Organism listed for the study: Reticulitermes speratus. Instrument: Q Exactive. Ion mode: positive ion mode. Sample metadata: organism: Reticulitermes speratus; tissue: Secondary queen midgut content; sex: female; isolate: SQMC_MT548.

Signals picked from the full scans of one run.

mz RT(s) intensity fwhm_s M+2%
617.280 1544 2.7e4 10 -
832.242 1544 2.4e4 12 -
458.162 1546 5.9e4 61 -
379.098 1546 2.8e4 33 -
491.457 1548 6.4e4 11 -
321.247 1548 3.9e4 8 -
236.908 1550 5.9e4 18 -
500.426 1552 7.2e4 10 -
311.930 1552 6.5e4 214 -
329.121 1552 6.1e4 24 -
565.303 1554 1.1e5 10 -
303.304 1554 9.3e4 10 -
533.341 1554 8.6e4 22 -
290.912 1554 7.9e4 14 -
401.262 1554 7.0e4 21 -
282.279 1554 6.2e4 17 -
558.270 1554 5.8e4 14 -
916.569 1554 5.5e4 58 -
596.223 1554 5.0e4 21 -
794.325 1554 4.7e4 21 -
321.206 1554 3.4e4 19 -
330.008 1554 3.3e4 35 -
490.282 1556 1.0e5 14 -
506.256 1556 9.9e4 12 -
514.369 1556 9.2e4 10 -
393.066 1556 9.1e4 21 -
350.982 1556 7.9e4 23 -
466.375 1556 6.4e4 12 -
446.291 1556 5.8e4 17 -
332.280 1556 5.5e4 47 -
380.017 1556 4.7e4 25 -
294.867 1556 3.1e4 64 -
239.128 1556 3.0e4 41 -
256.263 1556 2.9e4 21 -
227.201 1556 2.7e4 58 -
438.267 1558 1.1e5 12 -
279.093 1558 9.5e4 1414 -
288.922 1558 8.5e4 220 -
494.250 1558 6.3e4 41 -
357.236 1558 4.5e4 43 -
313.037 1558 3.8e4 27 -
273.185 1558 3.5e4 16 -
511.830 1560 1.1e5 16 -
468.304 1560 7.1e4 21 -
350.060 1564 3.7e4 104 -
285.206 1564 3.0e4 32 -
392.994 1564 2.9e4 102 -
443.304 1565 3.0e4 20 -
231.971 1567 3.0e4 28 -
697.442 1569 3.0e4 12 -
375.006 1569 2.6e4 12 -
252.980 1569 2.4e4 81 -
330.977 1570 2.6e4 55 -
304.266 1572 6.7e4 15 -
295.149 1572 3.4e4 15 -
312.326 1572 2.7e4 21 -
834.241 1572 2.4e4 13 -
388.342 1572 2.2e4 17 -
330.966 1573 4.3e4 59 -
266.938 1573 4.2e4 17 -
335.222 1573 2.2e4 19 -
548.408 1577 4.5e4 9 -
464.431 1577 4.3e4 12 -
532.434 1579 5.0e4 11 -
828.517 1579 2.8e4 11 -
237.164 1579 2.8e4 46 -
761.221 1579 2.4e4 29 -
345.018 1580 3.6e4 27 -
304.193 1580 3.2e4 24 -
316.986 1580 2.4e4 40 -
682.525 1582 2.8e4 24 -
304.234 1584 4.7e4 23 -
304.272 1585 2.8e4 12 -
246.170 1585 2.7e4 16 -
355.284 1585 2.4e4 16 -
227.070 1587 7.5e4 1419 -
262.069 1587 2.2e4 45 -
321.885 1588 2.6e4 31 -
346.984 1588 2.5e4 16 -
267.009 1591 2.4e4 44 -
338.009 1593 2.9e4 39 -
388.342 1593 2.4e4 85 -
380.948 1596 2.5e4 30 -
335.222 1598 3.3e4 15 -
304.188 1600 2.7e4 17 -
555.354 1600 2.5e4 59 -
441.888 1600 2.2e4 30 -
342.962 1602 3.8e4 78 -
420.405 1602 3.6e4 16 -
513.842 1604 3.2e4 47 -
425.914 1604 2.2e4 43 -
304.266 1605 7.4e4 80 -
304.234 1605 4.9e4 58 -
289.063 1605 3.5e4 47 -
335.971 1607 2.6e4 63 -
414.431 1610 4.9e4 14 -
222.112 1610 3.1e4 49 -
254.881 1610 2.5e4 42 -
305.242 1610 2.2e4 12 -
287.089 1612 2.5e4 94 -
561.416 1614 3.1e4 10 -
401.764 1614 2.5e4 46 -
740.464 1615 4.1e4 89 -
478.426 1615 3.4e4 14 -
687.202 1615 2.8e4 154 -
526.462 1617 3.6e4 34 -
394.353 1617 2.9e4 36 -
465.144 1617 2.6e4 87 -
241.122 1619 2.6e4 24 -
310.977 1619 2.3e4 50 -
416.374 1620 3.8e4 41 -
828.516 1620 3.0e4 35 -
339.904 1622 2.4e4 10 -
934.642 1624 1.2e5 10 -
955.571 1624 5.2e4 7 -
399.347 1624 4.5e4 58 -
652.494 1624 3.9e4 32 -
702.537 1627 2.8e4 12 -
376.378 1627 2.7e4 12 -
673.423 1627 2.4e4 18 -
794.325 1629 2.5e4 64 -
653.497 1632 2.6e4 15 -
547.520 1634 7.2e4 8 -
304.305 1634 3.7e4 76 -
244.191 1634 2.3e4 70 -
471.287 1636 8.4e4 30 -
304.189 1636 3.6e4 52 -
318.908 1636 3.4e4 87 -
455.313 1637 4.4e4 40 -
304.300 1637 2.8e4 20 -
431.238 1637 2.3e4 42 -
304.193 1639 3.6e4 52 -
350.892 1639 3.2e4 44 -
609.389 1639 2.9e4 71 -
512.331 1639 2.5e4 67 -
676.298 1641 3.0e4 104 -
312.943 1641 2.4e4 20 -
425.914 1641 2.3e4 35 -
319.872 1642 2.5e4 124 -
334.959 1642 2.4e4 15 -
245.175 1642 2.3e4 40 -
587.431 1644 4.0e4 9 -
332.959 1644 2.3e4 58 -
241.216 1646 2.4e4 190 -
320.207 1651 2.5e4 97 -
492.441 1652 1.0e5 11 -
302.934 1652 4.4e4 34 -
282.905 1652 2.5e4 21 -
313.143 1654 2.4e4 16 -
280.934 1654 2.3e4 53 -
375.006 1657 2.2e4 23 -
761.222 1659 2.4e4 31 -
352.357 1660 8.2e4 11 -
314.944 1660 2.5e4 67 -
784.490 1665 2.7e4 30 -
361.913 1665 2.5e4 55 -
345.940 1665 2.4e4 79 -
309.055 1665 2.3e4 112 -
547.520 1667 3.4e4 7 -
365.866 1667 2.5e4 38 -
422.103 1667 2.5e4 50 -
254.031 1667 2.3e4 37 -
441.888 1668 2.7e4 98 -
304.310 1668 2.3e4 38 -
249.185 1672 2.6e4 16 -
304.272 1672 2.6e4 12 -
467.386 1673 2.5e4 7 -
254.881 1673 2.3e4 82 -
462.431 1675 5.1e4 10 -
565.362 1675 3.5e4 58 -
303.115 1675 2.3e4 142 -
285.969 1678 4.8e4 9 -
917.574 1678 2.5e4 29 -
304.202 1678 2.3e4 20 -
304.266 1679 7.0e4 69 -
255.232 1681 2.3e4 36 -
512.331 1687 2.8e4 29 -
264.976 1687 2.5e4 8 -
395.277 1687 2.5e4 112 -
658.510 1688 2.5e4 83 -
761.220 1688 2.2e4 20 -
369.125 1690 2.3e4 43 -
383.352 1690 2.3e4 12 -
361.913 1691 2.7e4 26 -
341.905 1691 2.6e4 35 -
330.916 1693 3.8e4 9 -
262.165 1693 2.9e4 81 -
371.168 1693 2.3e4 46 -
794.325 1693 2.3e4 17 -
360.990 1695 1.2e5 9 -
320.869 1695 9.0e4 81 -
331.974 1695 5.0e4 9 -
339.904 1695 3.1e4 11 -
304.193 1695 3.0e4 57 -
271.916 1695 2.7e4 11 -
312.943 1695 2.7e4 18 -
392.994 1695 2.6e4 28 -
260.153 1697 3.0e4 87 -
333.974 1697 3.0e4 51 -
319.055 1697 2.3e4 61 -
